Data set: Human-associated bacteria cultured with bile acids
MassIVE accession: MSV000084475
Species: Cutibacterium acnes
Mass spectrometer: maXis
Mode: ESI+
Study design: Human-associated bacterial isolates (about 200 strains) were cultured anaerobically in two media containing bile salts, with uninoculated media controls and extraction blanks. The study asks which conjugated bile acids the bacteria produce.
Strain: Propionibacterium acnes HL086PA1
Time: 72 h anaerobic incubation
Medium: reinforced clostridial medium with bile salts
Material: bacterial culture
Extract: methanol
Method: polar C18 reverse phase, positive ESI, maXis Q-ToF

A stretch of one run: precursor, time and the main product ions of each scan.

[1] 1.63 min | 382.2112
mz:136.0757 int:100, mz:129.1018 int:26, mz:215.1402 int:20, mz:86.0979 int:14, mz:240.1350 int:14, mz:301.1186 int:13, mz:181.0955 int:13, mz:239.1472 int:10, mz:147.0770 int:10, mz:367.2125 int:9

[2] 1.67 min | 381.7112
mz:136.0753 int:100, mz:129.1020 int:41, mz:215.1382 int:38, mz:252.0737 int:34, mz:110.0725 int:17, mz:119.0480 int:15, mz:147.0435 int:12, mz:137.0793 int:11, mz:84.0805 int:10, mz:239.1500 int:10

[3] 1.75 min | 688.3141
mz:227.1125 int:100, mz:634.2886 int:37, mz:652.2957 int:30, mz:295.0920 int:14, mz:622.0328 int:14, mz:653.2894 int:14, mz:688.3160 int:14, mz:616.2746 int:14, mz:110.0691 int:13, mz:670.2961 int:13

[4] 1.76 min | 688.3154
mz:227.1156 int:100, mz:634.2785 int:61, mz:110.0709 int:34, mz:295.0887 int:30, mz:209.1034 int:28, mz:688.3105 int:26, mz:228.1136 int:23, mz:616.2776 int:21, mz:652.2924 int:19, mz:635.2780 int:18

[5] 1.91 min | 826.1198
mz:622.0278 int:100, mz:188.0711 int:34, mz:623.0312 int:13, mz:205.0979 int:12, mz:189.0731 int:5, mz:540.0015 int:3

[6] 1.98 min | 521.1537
mz:146.0266 int:100, mz:230.1371 int:44, mz:245.0604 int:40, mz:217.0661 int:39, mz:259.0907 int:28, mz:84.0445 int:20, mz:148.0609 int:18, mz:130.0475 int:17, mz:435.2243 int:15, mz:244.1288 int:14

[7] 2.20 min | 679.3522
mz:436.2272 int:100, mz:266.1259 int:96, mz:244.1290 int:82, mz:408.2389 int:78, mz:679.3445 int:68, mz:110.0724 int:57, mz:323.1425 int:29, mz:305.1366 int:24, mz:409.2461 int:22, mz:249.0991 int:21

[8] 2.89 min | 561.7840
mz:136.0751 int:100, mz:235.1444 int:65, mz:217.1333 int:49, mz:230.1129 int:25, mz:430.7167 int:23, mz:263.1389 int:16, mz:245.1291 int:16, mz:431.2212 int:14, mz:218.1359 int:9, mz:137.0790 int:8

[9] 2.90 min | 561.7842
mz:136.0755 int:100, mz:235.1444 int:69, mz:217.1337 int:64, mz:245.1274 int:26, mz:120.0799 int:17, mz:218.1376 int:17, mz:263.1382 int:16, mz:230.1131 int:15, mz:137.0790 int:13, mz:430.7142 int:11

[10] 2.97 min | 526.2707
mz:229.1549 int:100, mz:217.1338 int:34, mz:343.1653 int:34, mz:341.1492 int:31, mz:245.1296 int:27, mz:313.1561 int:24, mz:371.1581 int:23, mz:216.1230 int:21, mz:155.0806 int:19, mz:399.2036 int:19

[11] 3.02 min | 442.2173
mz:198.1132 int:100, mz:216.1202 int:85, mz:279.1659 int:76, mz:424.6884 int:67, mz:396.2140 int:66, mz:434.2030 int:62, mz:180.1010 int:61, mz:136.0748 int:58, mz:249.1624 int:57, mz:410.6878 int:57

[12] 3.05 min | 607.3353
mz:230.1143 int:100, mz:337.2226 int:20, mz:365.2172 int:15, mz:185.1639 int:13, mz:213.1604 int:13, mz:231.1174 int:12, mz:86.0972 int:11, mz:213.0883 int:9, mz:217.1321 int:9, mz:133.0604 int:8

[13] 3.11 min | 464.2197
mz:407.6770 int:100, mz:408.1748 int:47, mz:464.2160 int:31, mz:358.1418 int:16, mz:333.1543 int:9, mz:408.6722 int:8, mz:136.0773 int:8, mz:415.1845 int:7, mz:320.1212 int:6, mz:407.1826 int:6

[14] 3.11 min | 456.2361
mz:136.0764 int:100, mz:235.1448 int:26, mz:137.0790 int:13, mz:439.1974 int:12, mz:236.1529 int:8, mz:292.1272 int:7, mz:405.2194 int:7, mz:120.0796 int:7, mz:344.1822 int:6, mz:116.0685 int:5

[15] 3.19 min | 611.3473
mz:245.1139 int:100, mz:583.3215 int:26, mz:86.0958 int:26, mz:296.1982 int:19, mz:246.1178 int:19, mz:197.1311 int:15, mz:455.2654 int:15, mz:169.1331 int:11, mz:395.2633 int:11, mz:120.0829 int:10

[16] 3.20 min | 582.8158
mz:229.1573 int:100, mz:217.1361 int:27, mz:383.2296 int:23, mz:484.2426 int:22, mz:169.1355 int:21, mz:581.2816 int:16, mz:293.1877 int:15, mz:312.2010 int:15, mz:215.1414 int:14, mz:230.1566 int:14

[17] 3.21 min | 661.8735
mz:245.1136 int:100, mz:583.3221 int:23, mz:496.3166 int:18, mz:397.2437 int:14, mz:86.0953 int:10, mz:246.1161 int:9, mz:201.1229 int:9, mz:242.1505 int:9, mz:584.3268 int:8, mz:342.1819 int:8

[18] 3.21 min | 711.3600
mz:428.2174 int:100, mz:673.3452 int:26, mz:698.3824 int:26, mz:86.0953 int:25, mz:120.0832 int:23, mz:707.4484 int:21, mz:212.1410 int:20, mz:674.3406 int:20, mz:323.1644 int:18, mz:599.3265 int:16

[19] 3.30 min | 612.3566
mz:344.1822 int:100, mz:199.1437 int:77, mz:583.3229 int:75, mz:171.1498 int:54, mz:245.1148 int:53, mz:197.1285 int:52, mz:227.1025 int:52, mz:298.2122 int:47, mz:86.0974 int:44, mz:584.3270 int:41

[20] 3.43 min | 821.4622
mz:360.1922 int:100, mz:707.3959 int:82, mz:707.8954 int:54, mz:200.1384 int:25, mz:708.8903 int:20, mz:708.3827 int:19, mz:344.1790 int:16, mz:263.1378 int:15, mz:361.2040 int:13, mz:706.3558 int:13

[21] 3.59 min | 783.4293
mz:344.1789 int:100, mz:583.3391 int:31, mz:584.3272 int:30, mz:227.1034 int:25, mz:202.1191 int:24, mz:781.4182 int:21, mz:345.1817 int:19, mz:308.2022 int:19, mz:245.1123 int:18, mz:667.3661 int:16

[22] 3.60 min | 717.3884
mz:245.1125 int:100, mz:508.2765 int:58, mz:583.3072 int:46, mz:607.3406 int:35, mz:480.2960 int:28, mz:217.1423 int:22, mz:682.3999 int:21, mz:455.2796 int:20, mz:509.2876 int:20, mz:200.1393 int:20

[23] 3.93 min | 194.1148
mz:135.0433 int:100, mz:107.0481 int:69, mz:136.0490 int:18, mz:148.1112 int:8, mz:134.0584 int:8, mz:130.0042 int:8, mz:153.1130 int:8, mz:174.9627 int:7, mz:105.0740 int:7, mz:154.0768 int:7

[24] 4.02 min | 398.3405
mz:398.3422 int:100, mz:115.9618 int:14, mz:227.9084 int:13, mz:86.0939 int:10, mz:236.9074 int:10, mz:149.0178 int:10, mz:169.9956 int:10, mz:281.1456 int:10, mz:232.9862 int:9, mz:172.0846 int:9

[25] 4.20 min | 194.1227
mz:135.0432 int:100, mz:107.0482 int:90, mz:136.0481 int:12, mz:84.9576 int:11, mz:142.0186 int:7, mz:142.0854 int:6, mz:112.9191 int:6, mz:154.0712 int:6, mz:102.9684 int:5, mz:133.0630 int:5

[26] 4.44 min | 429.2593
mz:429.2634 int:100, mz:317.2144 int:14, mz:320.9676 int:14, mz:302.9328 int:11, mz:130.1037 int:11, mz:291.2236 int:11, mz:227.1094 int:9, mz:262.9517 int:9, mz:263.9311 int:9, mz:158.9574 int:8

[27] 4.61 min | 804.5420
mz:804.5426 int:100, mz:226.9518 int:14, mz:427.0269 int:12, mz:601.1208 int:11, mz:802.5195 int:11, mz:184.0972 int:10, mz:186.0774 int:10, mz:312.9536 int:9, mz:174.9543 int:9, mz:645.0090 int:9

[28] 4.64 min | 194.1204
mz:107.0488 int:100, mz:135.0430 int:89, mz:137.0304 int:11, mz:162.9988 int:10, mz:173.9599 int:8, mz:183.0339 int:8, mz:99.0610 int:8, mz:168.9480 int:7, mz:146.9974 int:6, mz:154.1199 int:6

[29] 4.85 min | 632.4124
mz:355.2631 int:100, mz:356.2668 int:24, mz:465.2524 int:23, mz:373.2740 int:21, mz:447.2438 int:14, mz:431.2765 int:11, mz:466.2579 int:7, mz:374.2785 int:6, mz:483.2630 int:5, mz:357.2696 int:4

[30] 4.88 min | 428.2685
mz:355.2638 int:100, mz:356.2671 int:26, mz:373.2746 int:6, mz:357.2708 int:5, mz:337.2505 int:5, mz:411.2231 int:4, mz:245.1541 int:4, mz:147.1168 int:3

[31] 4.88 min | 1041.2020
mz:632.4126 int:100, mz:632.9147 int:75, mz:855.5284 int:61, mz:373.2744 int:61, mz:633.4158 int:34, mz:856.5328 int:33, mz:355.2639 int:27, mz:817.5811 int:23, mz:374.2779 int:18, mz:623.4089 int:14

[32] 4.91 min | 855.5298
mz:855.5305 int:100, mz:447.2404 int:45, mz:465.2531 int:44, mz:483.2596 int:16, mz:466.2533 int:15, mz:431.2745 int:13, mz:355.2646 int:10, mz:484.2660 int:8, mz:643.9087 int:5, mz:751.4875 int:5

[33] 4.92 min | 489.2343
mz:465.2501 int:100, mz:447.2398 int:84, mz:431.2773 int:57, mz:393.2078 int:33, mz:429.2379 int:33, mz:80.9466 int:32, mz:453.2596 int:24, mz:411.2234 int:19, mz:454.2590 int:15, mz:82.9447 int:13

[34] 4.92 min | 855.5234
mz:855.5353 int:100, mz:465.2540 int:60, mz:448.2421 int:20, mz:483.2651 int:17, mz:447.2419 int:14, mz:466.2502 int:10, mz:651.3817 int:10, mz:431.2701 int:9, mz:453.2683 int:8, mz:355.2648 int:7

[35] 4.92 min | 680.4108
mz:355.2637 int:100, mz:356.2662 int:53, mz:373.2722 int:32, mz:447.2398 int:29, mz:632.4090 int:19, mz:428.7708 int:16, mz:588.8572 int:16, mz:431.2795 int:14, mz:437.7768 int:14, mz:609.2128 int:13

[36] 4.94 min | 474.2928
mz:431.2763 int:100, mz:355.2642 int:71, mz:465.2492 int:39, mz:432.2779 int:29, mz:447.2403 int:20, mz:433.2828 int:8, mz:437.2414 int:7, mz:472.3030 int:7, mz:356.2670 int:6, mz:449.2847 int:6

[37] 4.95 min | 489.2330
mz:465.2528 int:100, mz:447.2399 int:60, mz:431.2728 int:21, mz:80.9450 int:20, mz:433.2408 int:20, mz:411.2245 int:19, mz:82.9445 int:19, mz:429.2303 int:18, mz:447.7467 int:16, mz:453.2503 int:16

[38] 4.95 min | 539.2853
mz:465.2516 int:100, mz:456.7413 int:31, mz:447.2443 int:29, mz:466.2627 int:24, mz:507.2016 int:20, mz:429.2388 int:17, mz:435.7714 int:16, mz:467.2738 int:15, mz:433.1714 int:14, mz:278.8843 int:14

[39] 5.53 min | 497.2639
mz:437.1948 int:100, mz:83.0594 int:58, mz:438.1953 int:29, mz:84.0587 int:22, mz:124.9905 int:22, mz:142.9991 int:22, mz:161.0125 int:12, mz:170.9955 int:12, mz:249.9166 int:12, mz:217.0527 int:11

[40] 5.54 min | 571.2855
mz:437.1909 int:100, mz:438.1952 int:22, mz:119.0886 int:11, mz:439.1994 int:10, mz:448.8502 int:9, mz:489.9992 int:9, mz:186.9061 int:8, mz:181.0225 int:8, mz:319.6869 int:8, mz:532.0002 int:8

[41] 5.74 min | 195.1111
mz:135.0435 int:100, mz:107.0492 int:61, mz:102.9513 int:14, mz:124.1169 int:14, mz:108.0506 int:13, mz:114.9400 int:8, mz:96.0516 int:8, mz:105.0410 int:8, mz:98.0595 int:7, mz:174.9712 int:7

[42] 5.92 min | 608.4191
mz:357.2784 int:100, mz:358.2830 int:28, mz:449.2572 int:22, mz:467.2697 int:17, mz:431.2472 int:12, mz:412.2743 int:6, mz:450.2617 int:5, mz:359.2846 int:5, mz:468.2739 int:5, mz:403.2686 int:4

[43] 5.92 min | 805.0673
mz:415.2821 int:100, mz:416.2854 int:22, mz:433.2925 int:16, mz:357.2794 int:4, mz:434.2965 int:3

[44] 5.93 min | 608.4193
mz:357.2794 int:100, mz:449.2589 int:22, mz:358.2815 int:21, mz:431.2478 int:13, mz:467.2685 int:12, mz:450.2577 int:6, mz:432.2509 int:5, mz:468.2705 int:4, mz:247.1699 int:3, mz:359.2840 int:3

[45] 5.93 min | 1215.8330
mz:823.5397 int:100, mz:824.5444 int:49, mz:825.5483 int:12, mz:829.5549 int:10, mz:437.2626 int:5, mz:431.2566 int:4, mz:826.5488 int:3

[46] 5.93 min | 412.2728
mz:357.2784 int:100, mz:358.2805 int:30, mz:147.1175 int:14, mz:243.2109 int:11, mz:247.1702 int:10, mz:215.1795 int:9, mz:181.1219 int:8, mz:221.1531 int:7, mz:249.1843 int:6, mz:133.0997 int:6

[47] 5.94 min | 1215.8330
mz:823.5392 int:100, mz:824.5416 int:49, mz:829.5566 int:19, mz:825.5455 int:14, mz:437.2638 int:9, mz:431.2602 int:4, mz:830.5636 int:4, mz:826.5493 int:3

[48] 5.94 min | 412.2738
mz:357.2779 int:100, mz:358.2831 int:40, mz:395.2248 int:15, mz:261.1870 int:10, mz:107.0838 int:10, mz:95.0857 int:9, mz:339.2658 int:9, mz:195.1358 int:8, mz:215.1782 int:7, mz:147.1155 int:7

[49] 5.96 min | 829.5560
mz:437.2641 int:100, mz:437.1933 int:27, mz:438.2640 int:23, mz:415.2811 int:14, mz:438.1983 int:11, mz:439.2686 int:8, mz:829.5605 int:6, mz:467.2605 int:4, mz:439.2059 int:4, mz:455.2784 int:3

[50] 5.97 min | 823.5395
mz:823.5364 int:100, mz:437.2660 int:44, mz:449.2547 int:35, mz:467.2744 int:21, mz:431.2514 int:18, mz:627.8957 int:14, mz:415.2825 int:13, mz:437.1902 int:12, mz:618.3856 int:9, mz:416.2922 int:9

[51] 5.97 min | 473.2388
mz:415.2783 int:100, mz:431.2453 int:69, mz:449.2551 int:47, mz:413.2351 int:42, mz:437.2650 int:39, mz:467.2678 int:37, mz:80.9476 int:36, mz:438.2675 int:30, mz:416.2778 int:21, mz:82.9427 int:19

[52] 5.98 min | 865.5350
mz:473.2384 int:100, mz:437.2634 int:42, mz:475.2397 int:30, mz:474.2457 int:22, mz:476.2367 int:18, mz:80.9468 int:14, mz:437.1966 int:7, mz:415.2765 int:7, mz:438.2668 int:7, mz:854.2679 int:6

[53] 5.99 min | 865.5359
mz:473.2375 int:100, mz:474.2444 int:32, mz:475.2433 int:14, mz:80.9478 int:12, mz:437.2631 int:9, mz:476.2421 int:7, mz:433.2717 int:4, mz:415.2828 int:4, mz:473.3340 int:4, mz:449.2590 int:4

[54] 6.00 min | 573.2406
mz:437.2630 int:100, mz:438.2728 int:20, mz:455.2607 int:12, mz:440.2893 int:9, mz:439.2905 int:9, mz:513.2249 int:9, mz:261.0678 int:8, mz:505.2562 int:8, mz:450.2523 int:8, mz:507.2292 int:8

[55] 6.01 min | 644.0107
mz:437.2674 int:100, mz:415.2831 int:28, mz:505.2516 int:20, mz:438.2713 int:16, mz:567.2180 int:13, mz:377.2498 int:13, mz:406.7326 int:13, mz:90.9739 int:13, mz:388.1746 int:12, mz:583.1804 int:12

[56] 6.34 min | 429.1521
mz:311.2937 int:100, mz:429.1474 int:26, mz:90.9767 int:24, mz:158.9611 int:16, mz:312.3045 int:16, mz:255.1235 int:10, mz:181.0237 int:9, mz:128.9547 int:8, mz:226.9547 int:8, mz:312.3607 int:8

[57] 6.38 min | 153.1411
mz:125.1064 int:100, mz:98.0837 int:65, mz:124.0916 int:63, mz:110.0725 int:51, mz:151.0645 int:32

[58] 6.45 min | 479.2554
mz:83.0595 int:100, mz:437.2622 int:19, mz:184.8933 int:11, mz:414.1823 int:11, mz:212.2294 int:9, mz:476.2314 int:8, mz:144.9856 int:7, mz:240.2307 int:7, mz:207.1415 int:7, mz:169.0314 int:6

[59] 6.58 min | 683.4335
mz:683.4368 int:100, mz:350.9447 int:6, mz:355.0813 int:6, mz:226.9520 int:5, mz:618.9874 int:5, mz:186.0842 int:5, mz:415.1779 int:5, mz:670.2849 int:5, mz:666.5641 int:5, mz:616.8108 int:4

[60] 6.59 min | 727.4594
mz:727.4589 int:100, mz:320.8665 int:27, mz:226.9563 int:17, mz:262.8679 int:13, mz:362.8417 int:10, mz:270.8859 int:10, mz:593.0518 int:9, mz:694.9065 int:8, mz:388.8535 int:8, mz:390.8815 int:8

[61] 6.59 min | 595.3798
mz:595.3815 int:100, mz:252.8777 int:42, mz:155.0703 int:9, mz:338.2578 int:7, mz:341.3817 int:6, mz:216.9193 int:6, mz:592.3810 int:6, mz:347.8022 int:6, mz:592.4222 int:6, mz:184.8858 int:5

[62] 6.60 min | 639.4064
mz:639.4083 int:100, mz:200.9483 int:13, mz:160.9692 int:8, mz:128.9573 int:5, mz:403.2370 int:5, mz:578.0721 int:4, mz:439.1991 int:4, mz:119.0894 int:4, mz:256.9429 int:4, mz:284.8161 int:4

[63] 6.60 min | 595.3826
mz:595.3819 int:100, mz:184.8887 int:5, mz:190.9206 int:4, mz:593.3755 int:4, mz:90.9740 int:3, mz:509.2866 int:3, mz:200.9592 int:3, mz:320.8699 int:3, mz:366.1686 int:3, mz:255.2098 int:3

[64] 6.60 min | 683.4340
mz:683.4354 int:100, mz:177.0233 int:8, mz:128.9486 int:8, mz:567.1467 int:7, mz:524.8332 int:7, mz:340.0750 int:7, mz:341.9457 int:7, mz:365.8084 int:7, mz:363.1949 int:7, mz:216.9218 int:7

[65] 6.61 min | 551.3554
mz:551.3547 int:100, mz:437.2604 int:10, mz:320.1442 int:10, mz:519.3257 int:9, mz:298.3469 int:8, mz:230.1207 int:7, mz:547.9064 int:7, mz:83.0108 int:6, mz:162.9948 int:6, mz:198.8940 int:6

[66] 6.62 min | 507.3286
mz:507.3350 int:100, mz:184.8817 int:15, mz:121.0287 int:10, mz:155.0675 int:10, mz:437.2556 int:9, mz:130.1615 int:9, mz:228.2277 int:9, mz:303.1628 int:8, mz:319.1521 int:8, mz:421.2070 int:8

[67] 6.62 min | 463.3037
mz:463.3052 int:100, mz:421.1739 int:9, mz:337.1675 int:9, mz:461.3122 int:9, mz:281.2407 int:8, mz:127.0393 int:8, mz:128.9511 int:8, mz:215.0911 int:8, mz:156.0755 int:7, mz:90.9727 int:7

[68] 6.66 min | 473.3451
mz:473.3455 int:100, mz:200.9518 int:42, mz:457.3148 int:13, mz:416.2947 int:9, mz:471.3862 int:8, mz:334.8502 int:7, mz:343.1238 int:7, mz:391.2154 int:7, mz:286.8138 int:7, mz:289.1064 int:6

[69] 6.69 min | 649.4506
mz:649.4500 int:100, mz:185.8846 int:5, mz:244.9757 int:5, mz:242.9404 int:5, mz:320.8730 int:4, mz:177.0365 int:4, mz:208.9635 int:4, mz:158.9595 int:4, mz:573.1592 int:4, mz:426.8303 int:3

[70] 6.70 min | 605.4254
mz:605.4251 int:100, mz:200.9522 int:37, mz:336.9243 int:16, mz:184.8885 int:11, mz:602.4175 int:7, mz:232.9159 int:5, mz:166.9319 int:5, mz:252.8793 int:5, mz:375.2610 int:4, mz:125.0286 int:4

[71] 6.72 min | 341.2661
mz:341.2680 int:100, mz:84.0881 int:18, mz:233.2288 int:12, mz:249.1475 int:12, mz:122.1072 int:12, mz:220.2149 int:12, mz:111.0788 int:11, mz:83.0841 int:9, mz:91.0518 int:9, mz:137.1329 int:9

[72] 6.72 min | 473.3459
mz:473.3463 int:100, mz:90.9770 int:16, mz:200.9530 int:15, mz:139.0720 int:9, mz:184.8848 int:8, mz:255.0609 int:6, mz:431.2679 int:6, mz:148.9318 int:6, mz:214.0584 int:6, mz:213.0492 int:6

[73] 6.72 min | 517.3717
mz:517.3719 int:100, mz:514.5238 int:15, mz:139.0675 int:12, mz:212.0105 int:11, mz:515.3787 int:11, mz:285.2772 int:10, mz:430.0045 int:10, mz:252.8852 int:9, mz:267.1731 int:9, mz:271.9010 int:9

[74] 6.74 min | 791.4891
mz:791.4920 int:100, mz:226.9491 int:21, mz:252.8741 int:18, mz:216.9239 int:12, mz:524.8262 int:9, mz:370.7917 int:8, mz:310.9326 int:7, mz:227.9544 int:7, mz:244.9777 int:7, mz:320.8656 int:7

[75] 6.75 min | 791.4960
mz:791.4850 int:100, mz:661.3683 int:15, mz:310.9240 int:15, mz:735.4210 int:12, mz:90.9745 int:11, mz:458.9419 int:11, mz:226.9529 int:11, mz:492.2904 int:11, mz:320.8627 int:9, mz:577.6834 int:9

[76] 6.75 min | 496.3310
mz:90.9782 int:100, mz:158.9652 int:70, mz:493.2787 int:61, mz:226.9533 int:50, mz:496.3262 int:42, mz:494.2765 int:23, mz:437.2162 int:22, mz:185.8946 int:15, mz:211.0914 int:11, mz:92.0668 int:10

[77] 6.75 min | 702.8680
mz:226.9510 int:100, mz:158.9652 int:31, mz:90.9759 int:12, mz:226.8795 int:10, mz:613.5820 int:10, mz:430.9257 int:10, mz:294.8574 int:9, mz:362.8488 int:8, mz:518.3297 int:8, mz:634.5056 int:7

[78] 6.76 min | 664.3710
mz:664.3660 int:100, mz:252.8771 int:8, mz:546.3038 int:8, mz:646.3782 int:8, mz:661.8705 int:6, mz:622.0303 int:6, mz:320.8777 int:5, mz:631.4301 int:5, mz:184.8883 int:5, mz:608.3210 int:5

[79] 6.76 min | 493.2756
mz:493.2784 int:100, mz:437.2177 int:19, mz:184.8877 int:16, mz:321.2390 int:8, mz:186.8925 int:7, mz:122.9361 int:6, mz:262.8724 int:6, mz:291.1945 int:5, mz:310.8349 int:5, mz:262.0672 int:5

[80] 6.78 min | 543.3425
mz:407.2417 int:100, mz:200.9509 int:42, mz:543.3395 int:41, mz:408.2462 int:26, mz:252.8786 int:10, mz:256.2615 int:8, mz:151.0766 int:7, mz:184.8892 int:6, mz:284.3066 int:5, mz:197.0915 int:5

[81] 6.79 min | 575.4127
mz:575.4127 int:100, mz:184.8902 int:13, mz:437.2617 int:9, mz:304.1175 int:6, mz:214.0813 int:5, mz:170.9640 int:5, mz:364.1042 int:5, mz:510.4087 int:5, mz:281.2934 int:5, mz:232.9097 int:5

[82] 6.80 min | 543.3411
mz:407.2408 int:100, mz:543.3388 int:47, mz:476.2939 int:34, mz:408.2450 int:30, mz:200.9529 int:19, mz:477.2961 int:8, mz:487.2853 int:6, mz:252.8785 int:6, mz:478.3014 int:5, mz:409.2560 int:3

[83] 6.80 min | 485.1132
mz:485.1155 int:100, mz:437.2595 int:11, mz:255.2366 int:10, mz:317.0965 int:10, mz:340.3551 int:9, mz:453.7895 int:9, mz:375.1093 int:9, mz:319.1058 int:9, mz:482.2870 int:8, mz:326.3354 int:8

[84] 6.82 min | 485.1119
mz:485.1155 int:100, mz:437.2551 int:63, mz:80.9497 int:32, mz:411.3017 int:30, mz:174.1366 int:26, mz:206.0819 int:26, mz:292.1862 int:26, mz:305.1576 int:24, mz:309.1244 int:23, mz:252.8791 int:23

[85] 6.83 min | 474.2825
mz:474.2815 int:100, mz:418.2223 int:27, mz:200.9528 int:26, mz:420.2333 int:14, mz:268.3145 int:4, mz:339.0587 int:4, mz:170.0804 int:4, mz:240.0694 int:4, mz:413.3054 int:4, mz:472.3426 int:4

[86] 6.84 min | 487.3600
mz:487.3614 int:100, mz:485.1148 int:14, mz:90.9766 int:8, mz:485.4843 int:6, mz:80.9476 int:6, mz:371.1797 int:5, mz:226.9494 int:5, mz:120.0796 int:4, mz:485.3532 int:4, mz:237.9918 int:4

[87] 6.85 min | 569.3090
mz:569.3125 int:100, mz:226.9506 int:44, mz:158.9628 int:39, mz:90.9761 int:35, mz:228.9566 int:7, mz:566.6198 int:6, mz:495.2368 int:6, mz:310.3105 int:5, mz:513.2440 int:5, mz:437.2885 int:5

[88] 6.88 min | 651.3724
mz:651.3774 int:100, mz:174.9548 int:27, mz:252.8746 int:23, mz:649.3911 int:23, mz:377.2518 int:15, mz:648.3662 int:15, mz:372.2043 int:13, mz:649.4503 int:12, mz:595.3110 int:12, mz:429.4412 int:12

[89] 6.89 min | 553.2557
mz:553.2568 int:100, mz:550.6336 int:34, mz:551.6310 int:16, mz:419.1889 int:9, mz:488.2988 int:5, mz:83.0586 int:5, mz:407.2447 int:4, mz:298.3458 int:4, mz:90.9772 int:4, mz:200.9497 int:3

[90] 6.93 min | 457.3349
mz:184.8882 int:100, mz:252.8807 int:58, mz:90.9749 int:29, mz:221.1223 int:28, mz:437.2240 int:26, mz:82.9447 int:25, mz:250.9630 int:25, mz:369.2222 int:25, mz:419.2142 int:25, mz:455.2691 int:25

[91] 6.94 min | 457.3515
mz:457.3501 int:100, mz:184.8901 int:11, mz:182.8925 int:8, mz:216.9311 int:5, mz:185.8867 int:3, mz:151.0746 int:3, mz:455.2231 int:3, mz:178.9698 int:3, mz:417.1644 int:3, mz:357.1470 int:2

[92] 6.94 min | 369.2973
mz:369.2963 int:100, mz:184.8868 int:22, mz:310.3723 int:8, mz:233.1491 int:7, mz:366.3799 int:7, mz:257.1832 int:6, mz:186.8919 int:5, mz:199.1035 int:5, mz:177.0208 int:4, mz:210.0949 int:4

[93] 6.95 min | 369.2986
mz:369.2987 int:100, mz:184.8892 int:21, mz:185.8884 int:6, mz:186.0160 int:6, mz:177.0925 int:5, mz:350.3030 int:5, mz:146.9157 int:5, mz:282.1431 int:4, mz:110.0973 int:4, mz:354.0226 int:4

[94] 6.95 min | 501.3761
mz:501.3792 int:100, mz:158.9626 int:49, mz:90.9758 int:38, mz:226.9506 int:34, mz:252.8788 int:11, mz:184.8894 int:9, mz:161.0155 int:6, mz:446.2563 int:5, mz:453.2607 int:4, mz:301.2203 int:4

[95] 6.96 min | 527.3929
mz:527.3928 int:100, mz:252.8780 int:11, mz:184.8863 int:10, mz:158.9667 int:7, mz:128.9529 int:5, mz:221.1525 int:4, mz:184.9827 int:4, mz:325.2003 int:4, mz:321.1075 int:4, mz:525.8576 int:4

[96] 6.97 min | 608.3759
mz:200.9520 int:100, mz:608.3757 int:89, mz:336.9267 int:26, mz:201.9588 int:10, mz:605.3973 int:6, mz:404.9061 int:6, mz:226.9561 int:5, mz:83.0595 int:4, mz:407.2393 int:4, mz:165.9650 int:4

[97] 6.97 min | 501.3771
mz:501.3776 int:100, mz:158.9639 int:78, mz:90.9751 int:52, mz:184.8898 int:43, mz:226.9491 int:40, mz:252.8743 int:13, mz:437.1942 int:13, mz:240.2277 int:9, mz:498.5175 int:8, mz:406.8154 int:8

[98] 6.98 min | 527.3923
mz:527.3911 int:100, mz:252.8794 int:20, mz:158.9639 int:16, mz:90.9755 int:13, mz:184.8885 int:11, mz:525.2876 int:10, mz:226.9511 int:7, mz:128.9542 int:7, mz:320.8639 int:5, mz:240.2737 int:5

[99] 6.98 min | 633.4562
mz:633.4537 int:100, mz:226.9518 int:79, mz:158.9620 int:20, mz:294.8663 int:18, mz:226.8769 int:9, mz:200.9552 int:7, mz:156.9869 int:6, mz:227.0043 int:6, mz:575.2964 int:5, mz:133.0839 int:5

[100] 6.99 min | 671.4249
mz:671.4260 int:100, mz:279.1600 int:18, mz:360.2178 int:16, mz:226.9548 int:16, mz:200.9535 int:15, mz:615.3594 int:11, mz:128.9516 int:11, mz:264.9270 int:9, mz:669.4182 int:8, mz:408.2360 int:8

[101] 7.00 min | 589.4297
mz:589.4323 int:100, mz:279.1570 int:31, mz:252.8846 int:18, mz:280.1648 int:14, mz:151.0711 int:11, mz:320.8695 int:10, mz:388.8592 int:8, mz:587.5576 int:8, mz:266.1498 int:7, mz:463.1927 int:7

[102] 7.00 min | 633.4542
mz:633.4544 int:100, mz:226.9514 int:77, mz:158.9630 int:23, mz:90.9764 int:12, mz:216.9385 int:8, mz:437.2721 int:6, mz:311.2003 int:6, mz:296.2642 int:6, mz:336.2232 int:5, mz:156.9870 int:4

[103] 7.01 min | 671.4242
mz:671.4261 int:100, mz:360.2141 int:68, mz:407.2416 int:49, mz:200.9515 int:15, mz:408.2438 int:15, mz:361.2206 int:14, mz:279.1529 int:10, mz:90.9766 int:8, mz:604.3906 int:7, mz:226.9487 int:7

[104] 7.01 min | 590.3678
mz:279.1565 int:100, mz:590.3670 int:55, mz:252.8748 int:46, mz:407.2374 int:38, mz:280.1594 int:36, mz:320.8635 int:31, mz:151.0702 int:30, mz:587.5502 int:24, mz:266.1551 int:19, mz:184.8898 int:17

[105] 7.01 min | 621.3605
mz:621.3602 int:100, mz:540.0055 int:44, mz:477.9899 int:15, mz:558.0118 int:9, mz:455.9892 int:7, mz:619.4477 int:7, mz:393.9706 int:6, mz:331.9575 int:5, mz:521.3066 int:5, mz:475.9919 int:5

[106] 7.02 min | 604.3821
mz:604.3817 int:100, mz:548.3191 int:10, mz:602.3636 int:6, mz:549.3222 int:4, mz:200.9518 int:2, mz:474.2483 int:1, mz:492.2602 int:1, mz:546.3096 int:1, mz:550.3246 int:1

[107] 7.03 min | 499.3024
mz:499.3018 int:100, mz:90.9759 int:86, mz:226.9513 int:80, mz:158.9635 int:74, mz:435.2433 int:15, mz:195.0663 int:13, mz:252.8786 int:12, mz:221.0425 int:12, mz:184.8893 int:9, mz:443.2327 int:9

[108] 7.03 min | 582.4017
mz:276.1245 int:100, mz:232.1318 int:75, mz:230.1171 int:73, mz:304.1181 int:27, mz:258.1126 int:26, mz:322.1297 int:24, mz:204.1391 int:23, mz:248.1319 int:21, mz:294.1361 int:18, mz:233.1361 int:18
